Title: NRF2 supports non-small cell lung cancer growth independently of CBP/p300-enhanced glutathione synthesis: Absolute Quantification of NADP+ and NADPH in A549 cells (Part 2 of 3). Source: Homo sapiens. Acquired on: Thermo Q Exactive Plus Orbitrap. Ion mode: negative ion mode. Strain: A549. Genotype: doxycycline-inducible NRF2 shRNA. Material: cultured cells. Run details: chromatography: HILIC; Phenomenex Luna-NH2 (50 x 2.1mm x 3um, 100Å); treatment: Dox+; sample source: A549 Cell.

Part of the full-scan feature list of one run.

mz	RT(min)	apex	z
156.944	6.13	1.1e6	-
73.030	6.13	3.7e5	-
94.981	6.13	1.1e6	-
172.952	6.14	8.6e4	-
127.002	6.17	1.9e6	-
73.030	6.17	3.8e5	-
76.970	6.17	2.9e5	-
60.017	6.18	1.7e6	-
154.943	6.18	1.1e5	-
99.007	6.18	1.6e5	-
76.970	6.19	3.2e5	-
82.954	6.19	1.9e5	-
83.025	6.19	1.8e5	-
156.944	6.19	1.2e6	-
155.002	6.19	4.1e5	-
175.043	6.20	1.2e6	-
172.951	6.20	8.6e4	-
73.030	6.21	3.8e5	-
83.025	6.21	2.0e5	-
155.947	6.23	1.7e6	-
117.020	6.26	6.3e4	-
94.981	6.26	1.2e6	-
73.030	6.26	4.0e5	-
61.989	6.27	1.0e6	-
410.585	6.27	6.2e4	-
175.043	6.27	1.2e6	-
155.947	6.29	1.6e6	-
172.952	6.29	8.3e4	-
156.944	6.31	1.0e6	-
73.030	6.31	3.7e5	1
141.012	6.31	2.5e5	-
89.025	6.31	1.9e5	-
82.954	6.31	1.7e5	-
94.981	6.32	1.1e6	-
99.007	6.35	2.0e5	-
155.947	6.35	1.8e6	-
175.043	6.35	1.2e6	-
156.944	6.35	1.2e6	-
172.951	6.35	8.8e4	-
172.951	6.36	8.7e4	-
94.981	6.36	1.1e6	-
155.002	6.39	3.9e5	-
73.030	6.39	3.8e5	-
173.958	6.40	1.1e6	-
94.981	6.40	1.1e6	-
76.970	6.40	3.2e5	-
78.959	6.42	1.6e5	-
60.017	6.42	1.8e6	1
132.982	6.43	4.1e5	-
76.970	6.43	3.1e5	-
73.030	6.47	3.9e5	-
155.947	6.48	1.7e6	-
94.981	6.48	1.1e6	-
172.966	6.48	8.3e4	-
76.970	6.49	3.3e5	-
78.959	6.49	1.5e5	-
172.951	6.49	8.3e4	-
388.945	6.52	1.3e5	-
99.007	6.52	1.6e5	-
94.981	6.53	1.1e6	-
99.007	6.54	2.0e5	-
60.017	6.55	1.8e6	1
175.043	6.58	1.2e6	-
61.989	6.58	9.2e5	-
60.017	6.59	1.9e6	-
155.947	6.59	1.7e6	-
172.952	6.59	8.3e4	-
60.017	6.61	1.8e6	1
156.944	6.61	1.1e6	-
141.012	6.61	2.4e5	-
132.982	6.62	4.3e5	-
76.970	6.62	2.9e5	-
172.952	6.62	7.3e4	-
216.986	6.62	6.6e4	-
60.017	6.63	1.8e6	-
94.981	6.65	1.1e6	-
73.030	6.65	3.9e5	1
76.970	6.65	3.1e5	-
83.025	6.65	2.1e5	-
154.941	6.66	1.1e5	-
60.017	6.67	1.8e6	-
172.951	6.67	9.0e4	-
175.043	6.67	1.2e6	-
73.030	6.67	3.6e5	1
60.017	6.68	1.9e6	-
60.017	6.70	1.9e6	1
132.982	6.70	3.9e5	-
76.970	6.70	3.1e5	-
60.017	6.73	1.8e6	-
73.030	6.73	3.5e5	-
127.002	6.73	1.9e6	-
132.982	6.73	4.4e5	-
76.970	6.74	3.0e5	-
172.951	6.74	9.0e4	-
175.043	6.75	1.3e6	-
141.026	6.75	7.9e4	-
155.947	6.76	1.7e6	-
156.944	6.76	1.2e6	-
73.030	6.76	3.8e5	-
82.954	6.76	1.6e5	-
142.017	6.76	9.6e4	-
60.017	6.77	1.8e6	-
94.981	6.77	1.1e6	-
76.970	6.77	3.0e5	-
82.954	6.78	1.8e5	-
175.043	6.79	1.2e6	-
156.944	6.79	1.1e6	-
173.958	6.80	1.2e6	-
155.002	6.80	3.9e5	-
76.970	6.80	3.1e5	-
155.947	6.81	1.6e6	-
94.981	6.82	1.1e6	-
164.012	6.82	2.9e5	-
141.012	6.82	2.4e5	-
73.030	6.82	3.7e5	-
154.941	6.85	1.1e5	-
60.017	6.88	1.7e6	-
60.017	6.89	1.8e6	-
155.947	6.89	1.7e6	-
156.944	6.89	1.1e6	-
173.958	6.89	1.1e6	-
94.981	6.89	1.1e6	-
132.982	6.90	4.2e5	-
76.970	6.90	2.9e5	-
164.012	6.90	5.4e5	-
61.018	6.91	1.7e6	-
155.947	6.92	1.6e6	-
60.017	6.92	1.9e6	1
127.002	6.92	1.8e6	-
175.043	6.93	1.1e6	-
164.012	6.93	6.6e5	-
76.970	6.93	2.9e5	-
60.017	6.94	1.8e6	1
142.017	6.95	3.6e5	-
60.017	6.95	1.8e6	-
73.030	6.95	3.7e5	-
94.981	6.96	1.1e6	-
156.944	6.96	1.0e6	-
521.984	6.97	5.9e5	-
543.966	6.98	9.8e4	1
173.958	6.98	1.0e6	-
73.030	6.98	3.9e5	-
309.473	6.98	8.0e4	-
175.043	6.99	1.2e6	-
522.987	6.99	7.6e4	-
172.952	6.99	9.5e4	-
279.462	6.99	6.7e4	-
155.947	7.00	1.7e6	-
156.944	7.00	1.1e6	-
83.025	7.00	1.9e5	-
94.981	7.01	1.1e6	-
164.012	7.02	1.9e6	-
132.982	7.02	4.0e5	-
120.022	7.03	8.0e5	-
142.017	7.05	8.9e5	-
143.021	7.05	2.8e5	-
142.519	7.06	1.7e5	-
351.013	7.06	1.3e5	-
286.044	7.06	7.5e4	-
120.524	7.06	1.7e5	-
136.937	7.06	1.2e5	-
175.043	7.07	1.2e6	-
141.012	7.07	2.6e5	-
241.051	7.07	1.6e5	1
120.022	7.07	1.0e6	-
285.041	7.07	4.0e5	-
172.951	7.07	9.3e4	-
156.944	7.08	1.1e6	-
142.017	7.08	9.3e5	-
78.959	7.08	1.5e5	-
173.958	7.09	1.1e6	-
73.030	7.09	3.9e5	-
76.970	7.09	3.0e5	-
205.013	7.09	1.6e5	-
175.002	7.10	1.3e5	-
99.007	7.11	2.1e5	-
196.053	7.11	1.7e5	-
172.951	7.11	8.1e4	-
94.981	7.11	1.0e6	-
132.982	7.11	4.0e5	-
78.959	7.11	1.3e5	-
164.012	7.13	1.9e6	-
127.002	7.13	1.8e6	-
76.970	7.13	2.9e5	-
121.030	7.13	1.7e5	-
60.017	7.14	1.8e6	1
94.981	7.15	1.1e6	-
175.043	7.16	1.2e6	-
142.017	7.16	5.7e5	-
76.970	7.16	3.1e5	-
141.012	7.16	2.7e5	-
73.030	7.16	3.9e5	-
154.942	7.20	1.3e5	-
172.951	7.20	9.9e4	-
132.982	7.22	4.2e5	-
60.017	7.22	1.8e6	-
155.947	7.22	1.6e6	-
175.043	7.22	1.2e6	-
73.030	7.23	3.4e5	-
89.025	7.23	1.8e5	-
